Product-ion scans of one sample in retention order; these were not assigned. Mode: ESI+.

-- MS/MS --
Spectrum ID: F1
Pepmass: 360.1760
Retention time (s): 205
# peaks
360.1736 <1000>

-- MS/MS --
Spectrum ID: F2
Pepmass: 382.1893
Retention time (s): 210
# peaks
382.1878 <1000>
347.1684 <248>
303.1436 <180>
139.0524 <176>
357.1674 <176>

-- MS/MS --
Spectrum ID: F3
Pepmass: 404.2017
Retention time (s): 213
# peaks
404.2026 <1000>
401.1920 <113>
401.6952 <101>
163.0272 <76>
391.1924 <70>
349.1842 <68>
402.1989 <68>
393.2091 <66>

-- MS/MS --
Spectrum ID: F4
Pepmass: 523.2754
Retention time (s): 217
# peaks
523.2717 <1000>
520.2643 <494>
520.7661 <435>
521.2691 <188>
498.2515 <105>
498.7640 <54>
89.0590 <42>
393.2101 <40>
277.1005 <38>

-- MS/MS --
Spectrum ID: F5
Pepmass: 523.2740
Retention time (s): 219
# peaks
523.2725 <1000>
520.2646 <334>
520.7676 <130>
521.2663 <110>
133.0839 <68>
521.7670 <61>
199.0978 <48>
86.0968 <46>
476.2306 <45>

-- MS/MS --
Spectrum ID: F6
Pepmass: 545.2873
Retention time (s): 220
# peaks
545.2856 <1000>
542.2761 <379>
542.7791 <320>
543.2820 <139>
349.1809 <46>
89.0604 <45>
520.2676 <42>
543.7767 <38>
393.2083 <35>
520.7661 <34>
217.1039 <28>
133.0862 <26>
277.0980 <25>
433.2074 <20>
437.2313 <18>
155.0703 <18>
207.0552 <17>
434.1968 <17>
86.1001 <16>

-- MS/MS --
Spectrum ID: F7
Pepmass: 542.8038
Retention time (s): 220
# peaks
133.0843 <1000>
349.1866 <1000>
520.2588 <810>
393.2105 <743>
261.1252 <727>
111.0447 <721>
305.1559 <715>
520.7633 <587>
476.2359 <576>
437.2430 <542>
251.0786 <514>
177.1130 <469>
173.0788 <447>
217.1069 <425>

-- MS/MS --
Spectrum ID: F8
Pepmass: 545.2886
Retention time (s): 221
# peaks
545.2858 <1000>
542.2770 <383>
542.7798 <232>
543.2751 <117>
133.0885 <72>
111.0453 <64>
89.0606 <59>
543.7811 <58>
520.2694 <44>
437.2411 <43>
393.2156 <35>
251.0827 <30>
349.1831 <28>

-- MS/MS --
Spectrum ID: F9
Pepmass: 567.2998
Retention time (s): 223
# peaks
567.2990 <1000>
564.2898 <367>
564.7892 <208>
535.7587 <105>
565.2919 <101>
536.2644 <69>
457.2068 <56>
526.7583 <51>
565.7806 <51>
457.7070 <45>
261.1344 <30>
437.2346 <28>
217.1056 <27>
349.1800 <25>
305.1554 <24>
89.0628 <23>
393.2126 <23>
133.0843 <22>
527.2544 <21>
527.7577 <19>
87.0451 <18>
543.2849 <15>

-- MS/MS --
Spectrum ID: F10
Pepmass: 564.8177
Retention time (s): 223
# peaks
535.7625 <1000>
457.2143 <371>
526.7529 <278>
437.2376 <275>
133.0843 <262>
527.7552 <259>
536.2629 <254>
542.2850 <254>
349.1823 <183>
393.2101 <183>
89.0598 <169>
261.1309 <159>
512.2460 <157>
543.2767 <156>
457.7051 <153>
481.2586 <148>
536.7726 <145>
287.1488 <143>
305.1603 <141>
527.2631 <133>
217.1019 <130>
100.0747 <125>

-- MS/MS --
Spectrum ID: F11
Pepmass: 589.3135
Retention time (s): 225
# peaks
589.3126 <1000>
586.3024 <419>
586.8057 <216>
587.3052 <100>
133.0848 <38>
89.0600 <34>
564.2936 <30>
564.7944 <22>
305.1560 <22>
393.2117 <21>
437.2377 <18>
217.1047 <16>
177.1124 <15>
558.0192 <14>
349.1823 <13>
251.0769 <13>
261.1320 <13>

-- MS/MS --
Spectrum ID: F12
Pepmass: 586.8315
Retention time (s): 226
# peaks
393.2097 <1000>
261.1311 <893>
89.0602 <786>
349.1876 <742>
564.2907 <739>
558.0208 <723>
437.2429 <705>
305.1551 <626>
133.0834 <591>
177.1144 <569>
481.2604 <513>
565.2867 <415>
564.7843 <384>
251.0795 <381>
155.0706 <352>
525.2860 <321>
482.2701 <283>
199.0951 <264>
277.0943 <264>
111.0436 <255>

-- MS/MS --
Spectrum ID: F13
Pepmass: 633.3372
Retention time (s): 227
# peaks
633.3370 <1000>
630.3279 <215>
630.8299 <134>
631.3347 <87>
133.0839 <44>
631.8292 <31>
393.2120 <28>
608.3221 <27>
481.2591 <26>
261.1251 <22>
437.2362 <20>
609.3184 <13>
177.1121 <13>
619.3044 <13>
401.2274 <13>

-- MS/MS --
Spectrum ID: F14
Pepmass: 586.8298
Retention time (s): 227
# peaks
133.0851 <1000>
89.0614 <874>
243.1220 <322>
437.2413 <306>
177.1140 <288>
305.1599 <269>
111.0442 <266>
349.1808 <257>
155.0714 <232>
87.0448 <223>
558.0172 <211>
393.2033 <195>
95.0508 <170>
137.0579 <168>
331.1739 <163>
481.2613 <161>
287.1494 <156>
131.0722 <154>
239.1480 <154>
199.1013 <143>
100.0493 <136>
99.0448 <135>

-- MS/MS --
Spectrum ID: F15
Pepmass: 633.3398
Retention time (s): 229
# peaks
633.3379 <1000>
630.3299 <301>
630.8307 <206>
631.3347 <85>
133.0855 <57>
89.0597 <43>
631.8341 <28>
437.2348 <22>
261.1308 <20>
155.0693 <16>
349.1839 <16>
608.3161 <15>
331.1737 <14>
217.1030 <12>
393.2055 <12>
609.3075 <11>
521.2592 <11>
622.0305 <11>
177.1123 <10>
608.8289 <10>
305.1537 <10>
195.1193 <9>

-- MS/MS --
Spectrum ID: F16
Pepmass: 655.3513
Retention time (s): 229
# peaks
655.3508 <1000>
652.3405 <252>
652.8436 <111>
653.3412 <84>
437.2338 <52>
653.8493 <47>
393.2012 <25>
133.0884 <20>
525.2883 <19>
622.0281 <17>
481.2642 <17>
349.1808 <15>
111.0439 <14>
633.3272 <12>

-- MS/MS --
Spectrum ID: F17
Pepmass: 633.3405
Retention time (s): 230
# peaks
633.3384 <1000>
630.3291 <283>
630.8289 <170>
631.3325 <104>
631.8292 <36>
133.0855 <34>
89.0592 <22>
608.3188 <19>
437.2362 <18>
481.2638 <16>
261.1295 <15>
349.1846 <15>
177.1127 <13>
609.3075 <12>
608.8221 <11>
305.1544 <10>
393.2054 <9>

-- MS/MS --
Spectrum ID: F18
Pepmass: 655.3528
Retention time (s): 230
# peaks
655.3516 <1000>
652.3423 <302>
652.8451 <198>
133.0844 <133>
653.3445 <98>
177.1107 <58>
89.0596 <56>
653.8520 <40>
393.2114 <27>
481.2654 <26>
305.1564 <24>
437.2334 <17>
261.1287 <16>
630.8285 <16>
207.0540 <16>

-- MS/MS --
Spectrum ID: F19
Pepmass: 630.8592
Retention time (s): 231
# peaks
133.0861 <1000>
89.0609 <539>
217.1057 <405>
437.2416 <404>
481.2538 <330>
349.1874 <328>
177.1129 <301>
305.1561 <272>
261.1335 <209>
287.1487 <182>
393.2176 <161>
608.3088 <161>
239.1478 <150>
608.8178 <146>
385.0485 <141>
438.2365 <122>

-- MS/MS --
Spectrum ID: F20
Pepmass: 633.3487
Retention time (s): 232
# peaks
133.0851 <1000>
630.3293 <907>
630.8318 <692>
89.0595 <635>
631.3344 <342>
177.1121 <287>
155.0717 <228>
331.1723 <200>
137.0591 <197>
111.0462 <195>
87.0452 <164>
481.2599 <161>
631.8278 <129>
199.0984 <118>
113.0593 <103>
243.1240 <99>
375.2011 <96>
131.0736 <90>
393.2033 <89>
95.0502 <89>
437.2307 <88>
287.1469 <85>

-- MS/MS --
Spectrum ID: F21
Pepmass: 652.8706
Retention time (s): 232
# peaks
133.0864 <1000>
437.2367 <656>
89.0615 <510>
349.1827 <491>
393.2082 <403>
177.1102 <385>
525.2875 <378>
481.2646 <372>
305.1573 <369>
155.0716 <232>
199.0988 <225>
261.1297 <219>
630.3308 <203>
287.1492 <191>
482.2662 <169>
438.2280 <153>
631.3311 <144>
365.1449 <131>
217.1049 <125>
113.0569 <116>

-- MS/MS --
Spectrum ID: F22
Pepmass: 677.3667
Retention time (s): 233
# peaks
677.3643 <1000>
674.3537 <281>
674.8579 <211>
675.3571 <124>
133.0861 <81>
177.1127 <37>
675.8620 <31>
437.2368 <28>
89.0622 <19>
481.2625 <16>
393.2116 <16>
652.3419 <15>
217.1053 <14>
87.0429 <14>
261.1289 <11>
375.2043 <11>
525.2888 <11>
137.0546 <10>
287.1508 <10>
331.1787 <10>
654.3366 <9>
503.2424 <9>

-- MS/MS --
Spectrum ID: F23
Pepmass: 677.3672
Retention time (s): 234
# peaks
677.3652 <1000>
674.3561 <270>
674.8566 <172>
675.3586 <99>
133.0857 <49>
437.2370 <38>
481.2597 <32>
349.1830 <30>
305.1562 <26>
675.8633 <25>
177.1107 <24>
89.0605 <24>
287.1517 <16>
393.2110 <15>
525.2900 <13>
87.0445 <9>
482.2653 <9>
507.2788 <9>
277.0932 <9>
261.1311 <8>

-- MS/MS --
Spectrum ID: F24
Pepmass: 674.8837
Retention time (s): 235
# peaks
133.0851 <1000>
89.0615 <514>
177.1085 <325>
481.2713 <280>
305.1562 <237>
437.2432 <230>
261.1290 <182>
137.0607 <170>
217.1029 <170>
525.2894 <170>
569.3102 <167>
393.2036 <143>
221.1376 <131>
331.1700 <129>
613.3387 <123>
129.0588 <120>
199.0942 <120>
349.1902 <116>

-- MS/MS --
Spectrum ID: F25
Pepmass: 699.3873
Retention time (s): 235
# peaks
696.3684 <1000>
696.8722 <516>
697.3726 <317>
133.0850 <244>
177.1120 <124>
89.0611 <92>
393.2086 <81>
697.8697 <70>
481.2641 <60>
437.2358 <56>
525.2880 <48>
349.1833 <37>
305.1565 <35>
622.0279 <33>
217.1038 <31>

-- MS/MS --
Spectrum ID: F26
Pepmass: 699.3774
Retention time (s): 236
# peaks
699.3768 <1000>
696.3691 <262>
696.8705 <205>
697.3713 <108>
133.0846 <45>
697.8735 <42>
481.2565 <29>
437.2317 <28>
393.2101 <27>
525.2880 <19>
287.1510 <18>
349.1835 <18>
89.0610 <18>
305.1564 <14>
622.0302 <12>
199.0962 <12>
243.1190 <11>
177.1129 <11>
261.1294 <10>
375.2053 <9>
265.1307 <9>
674.3535 <9>

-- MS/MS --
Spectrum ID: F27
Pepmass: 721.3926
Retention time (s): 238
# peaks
721.3904 <1000>
718.3805 <251>
718.8815 <177>
719.3854 <73>
133.0853 <37>
719.8807 <33>
481.2586 <33>
89.0595 <32>
569.3123 <24>
393.2062 <23>
437.2376 <22>
525.2874 <22>
349.1855 <20>
177.1100 <19>
472.2086 <13>
173.0789 <12>
697.3620 <11>
166.0914 <11>
464.2556 <11>
696.3629 <10>
261.1299 <10>

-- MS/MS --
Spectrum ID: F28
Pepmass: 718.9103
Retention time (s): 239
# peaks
133.0874 <1000>
89.0603 <764>
177.1111 <655>
472.2093 <552>
261.1254 <356>
437.2402 <318>
137.0597 <313>
349.1901 <313>
393.2024 <310>
525.2870 <296>
569.3064 <288>
481.2513 <250>
622.0227 <225>
287.1535 <212>

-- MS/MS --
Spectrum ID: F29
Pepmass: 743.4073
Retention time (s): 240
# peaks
743.4040 <1000>
740.3934 <260>
740.8961 <221>
741.3969 <143>
741.9039 <56>
133.0835 <42>
155.0731 <38>
349.1815 <37>
177.1112 <32>
525.2906 <30>
393.2095 <30>
437.2357 <28>
482.2655 <27>
305.1573 <26>
569.3093 <25>
261.1334 <22>
89.0600 <19>
137.0589 <18>
375.1986 <17>

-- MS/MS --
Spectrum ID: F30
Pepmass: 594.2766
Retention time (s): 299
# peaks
594.2767 <1000>
343.1641 <58>
576.2689 <55>
413.2385 <38>

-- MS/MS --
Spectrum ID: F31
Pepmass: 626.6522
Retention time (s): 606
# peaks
623.0328 <1000>
624.0334 <766>
541.0102 <115>
625.0370 <82>
542.0085 <79>
559.0215 <66>
190.9022 <58>
478.9926 <56>
476.9926 <51>
393.9670 <38>
331.9518 <37>
394.9699 <32>
560.0168 <31>

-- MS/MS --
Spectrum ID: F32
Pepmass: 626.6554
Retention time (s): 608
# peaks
623.0317 <1000>
624.0347 <795>
541.0089 <211>
625.0319 <104>
190.9026 <93>
542.0079 <85>
622.0294 <80>
559.0189 <78>
414.9789 <51>
476.9951 <46>
540.0068 <46>
478.9914 <42>
477.9911 <37>
394.9762 <33>
291.9344 <31>

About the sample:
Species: Homo sapiens
Acquired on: impact
This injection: material: feces; treatment: surgery (ileocolonic resection or colectomy); clinical group: Crohn's disease
Study: SEED Grants - IBD Fecal
MassIVE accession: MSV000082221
